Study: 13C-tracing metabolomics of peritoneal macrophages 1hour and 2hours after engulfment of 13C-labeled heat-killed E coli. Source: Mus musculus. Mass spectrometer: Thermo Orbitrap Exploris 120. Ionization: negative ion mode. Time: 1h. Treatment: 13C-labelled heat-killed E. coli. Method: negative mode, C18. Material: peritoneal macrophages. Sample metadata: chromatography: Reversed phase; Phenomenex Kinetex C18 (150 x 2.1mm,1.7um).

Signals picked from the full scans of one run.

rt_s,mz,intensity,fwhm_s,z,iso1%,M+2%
227,390.829,1.7e5,3,1,28,-
227,180.860,1.4e5,3,-,-,-
227,239.911,1.2e5,3,-,-,-
227,294.896,1.1e5,2,-,-,-
227,573.103,8.8e4,3,-,-,-
227,291.903,7.6e4,3,-,-,-
227,208.984,7.6e4,12,-,-,-
227,136.895,6.4e4,3,-,-,-
227,285.989,5.9e4,2,-,-,-
227,274.888,5.9e4,2,-,-,-
227,234.920,5.7e4,6,-,-,-
227,470.802,5.6e4,3,-,-,-
227,337.797,4.8e5,10,-,-,-
227,338.795,4.8e5,9,-,-,-
227,334.798,4.0e5,9,1,15,71
227,315.254,3.8e5,1,1,15,-
227,88.988,2.8e5,6,-,-,-
227,339.796,2.8e5,10,-,-,-
227,256.922,1.9e5,3,-,-,-
227,179.944,1.7e5,4,-,-,-
227,575.104,1.3e5,3,-,-,-
227,550.775,1.0e5,2,-,-,-
227,260.914,1.0e5,4,-,-,-
227,569.105,7.5e4,3,-,-,-
227,174.861,7.5e4,4,-,-,-
227,574.104,6.9e4,2,-,-,-
227,257.176,6.3e4,3,-,-,-
227,154.947,6.3e4,9,-,-,-
227,293.900,5.6e4,2,-,-,-
227,314.858,5.5e4,2,-,-,-
227,118.900,5.4e4,8,-,-,-
228,290.903,5.3e5,4,-,-,-
228,197.808,4.5e5,3,-,-,-
228,258.918,3.9e5,3,-,-,-
228,292.900,3.8e5,3,-,-,-
228,378.852,3.2e5,2,1,25,-
228,195.811,3.1e5,3,-,-,-
228,171.139,2.9e5,2,-,-,-
228,240.908,2.7e5,3,-,-,-
228,199.805,2.4e5,2,-,-,-
228,316.890,1.9e5,5,-,-,-
228,254.927,1.6e5,3,-,-,-
228,237.916,1.4e5,4,-,-,-
228,532.764,1.2e5,2,1,37,-
228,298.879,1.2e5,3,-,-,-
228,310.855,8.7e4,5,-,-,-
228,257.819,6.4e4,3,-,-,-
228,516.794,6.2e4,2,-,-,-
228,374.860,6.2e4,4,-,-,-
228,352.865,5.7e4,2,-,-,-
228,272.893,5.6e4,4,-,-,-
228,255.197,5.6e4,1,-,-,-
228,571.103,5.5e4,4,-,-,-
228,177.949,5.5e4,6,-,-,-
228,201.802,5.4e4,3,-,-,-
228,354.852,3.7e5,5,1,34,-
228,312.856,1.3e5,4,-,-,-
228,116.934,1.1e5,3,-,-,-
228,309.856,9.6e4,4,-,-,-
228,306.857,9.4e4,3,-,-,-
228,179.860,5.9e4,3,-,-,-
228,271.228,5.8e4,2,-,-,-
228,76.970,5.4e4,9,-,-,-
228,159.894,2.1e5,7,-,-,-
228,158.893,1.2e5,6,-,-,-
228,143.916,1.1e5,6,-,-,-
228,185.155,1.1e5,2,-,-,-
228,241.217,9.1e4,15,-,-,-
228,152.887,6.8e4,5,-,-,-
228,171.911,6.8e4,4,-,-,-
228,269.212,1.0e5,2,-,-,-
228,132.923,9.1e4,2,-,-,-
228,255.822,6.7e4,3,-,-,-
228,311.856,5.4e4,5,-,-,-
229,372.862,1.0e5,6,1,27,-
229,213.880,7.2e4,4,-,-,-
229,154.975,5.7e4,6,-,-,-
229,94.981,4.3e5,10,-,-,-
229,353.856,7.2e4,6,-,-,-
229,258.882,6.3e4,6,-,-,-
229,150.890,1.7e5,6,-,-,-
229,191.020,1.3e5,6,-,-,-
229,177.903,8.5e4,6,-,-,-
229,217.854,2.6e5,8,-,-,-
229,674.183,5.8e4,4,1,51,-
229,210.932,5.6e4,6,-,-,-
230,352.856,2.6e5,7,-,-,-
230,208.935,1.4e5,7,-,-,-
230,199.170,1.3e5,3,-,-,-
230,228.991,9.7e4,21,-,-,-
230,298.865,5.9e4,3,-,-,-
230,218.852,5.5e4,8,-,-,-
230,650.139,5.3e4,2,-,-,-
230,161.100,2.6e5,10,-,-,-
230,632.173,2.4e5,4,1,40,-
230,132.923,1.1e5,4,-,-,-
230,174.947,6.5e4,6,-,-,-
230,98.972,6.2e5,3,-,-,-
230,176.895,9.1e4,10,-,-,-
231,294.831,5.3e5,6,1,29,-
231,196.895,2.5e5,6,-,-,-
231,214.859,1.2e5,7,-,-,-
231,292.837,7.0e4,5,-,-,-
231,92.928,3.7e5,4,-,-,-
231,134.897,2.7e5,1,-,-,-
231,256.902,1.2e5,8,-,-,-
231,134.899,9.5e4,7,-,-,-
231,78.959,2.0e5,8,-,-,-
231,213.186,8.0e4,9,-,-,-
231,296.829,5.4e4,6,-,-,-
232,176.936,1.4e5,9,-,-,-
232,466.883,6.2e4,8,-,-,-
233,132.900,5.1e5,1,-,-,-
233,154.928,9.2e4,9,-,-,-
234,132.900,4.9e5,4,-,-,-
234,126.965,5.5e5,9,-,-,-
234,176.884,7.0e4,11,-,-,-
234,158.893,1.4e5,2,-,-,-
234,256.846,2.1e5,9,-,-,-
234,196.869,6.2e4,19,-,-,-
235,114.934,3.2e5,4,-,-,-
236,339.003,1.5e5,13,-,-,-
236,158.893,1.4e5,3,-,-,-
236,78.959,1.1e5,12,-,-,-
237,92.928,3.3e5,6,-,-,-
237,98.972,1.9e5,5,-,-,-
237,273.883,1.3e5,25,-,-,-
238,78.919,3.7e5,2,-,-,-
238,192.911,2.8e5,30,-,-,-
238,94.981,2.7e5,6,-,-,-
238,262.929,6.4e4,9,-,-,-
238,328.901,5.3e4,6,-,-,-
238,99.006,2.9e5,14,-,-,-
238,176.895,7.7e4,7,-,-,-
238,74.962,7.5e4,16,-,-,-
238,127.001,5.8e5,6,1,5,-
238,156.895,2.2e5,12,-,-,-
238,181.009,1.1e5,9,-,-,-
238,304.940,8.0e4,10,-,-,-
238,100.986,6.9e4,14,-,-,-
238,196.904,6.3e4,14,-,-,-
239,116.972,3.2e5,3,-,-,-
239,118.970,1.1e5,7,-,-,-
239,286.974,7.8e4,19,-,-,-
239,78.919,4.0e5,3,-,-,-
239,116.930,1.2e5,1,-,-,-
239,194.909,9.7e4,1,-,-,-
239,246.981,1.3e5,25,-,-,-
239,222.937,1.1e5,10,-,-,-
239,84.991,8.5e4,61,-,-,-
240,135.895,4.0e5,2,-,-,-
240,118.927,1.5e5,10,-,-,-
241,103.040,2.6e5,27,-,-,-
241,158.893,1.8e5,4,-,-,-
241,114.934,2.6e5,3,-,-,-
242,161.894,2.0e5,11,-,-,-
242,162.893,4.7e5,16,-,-,-
243,135.895,3.0e5,2,-,-,-
243,89.024,1.4e5,53,-,-,-
243,117.929,6.0e5,1,-,-,-
244,195.906,5.9e5,5,-,-,-
244,161.894,2.1e5,2,-,-,-
244,158.893,2.0e5,3,-,-,-
244,126.965,4.7e5,3,-,-,-
244,94.981,2.1e5,11,-,-,-
244,132.900,1.2e5,9,-,-,-
245,117.929,5.5e5,2,-,-,-
245,162.893,5.2e5,3,-,-,-
245,159.894,3.7e5,14,-,-,-
245,93.021,1.3e5,7,-,-,-
246,161.894,2.1e5,2,-,-,-
246,158.893,2.1e5,5,-,-,-
246,135.895,2.5e5,1,-,-,-
246,96.960,9.8e4,18,-,-,-
246,238.870,2.8e5,21,-,-,-
247,161.894,2.1e5,1,-,-,-
248,162.893,5.3e5,2,-,-,-
248,160.893,3.8e5,4,-,-,-
248,135.895,2.3e5,2,-,-,-
248,83.025,2.7e5,9,-,-,-
248,106.041,1.3e5,10,-,-,-
249,195.906,5.4e5,3,-,-,-
249,155.002,2.1e5,3,-,-,-
249,162.893,5.5e5,2,-,-,-
249,117.929,5.4e5,2,-,-,-
249,126.965,4.7e5,3,-,-,-
250,160.893,3.7e5,2,-,-,-
251,117.929,5.0e5,4,-,-,-
251,78.919,4.0e5,11,-,-,-
251,118.927,1.4e5,11,-,-,-
251,161.894,2.3e5,6,-,-,-
252,96.970,2.7e5,23,-,-,-
252,160.893,3.9e5,2,-,-,-
253,159.894,3.8e5,4,-,-,-
253,126.965,4.5e5,2,-,-,-
253,80.917,3.9e5,2,-,-,-
254,156.895,3.4e5,19,-,-,-
254,83.025,2.9e5,4,-,-,-
254,162.893,5.8e5,2,-,-,-
254,164.896,2.5e5,31,-,-,-
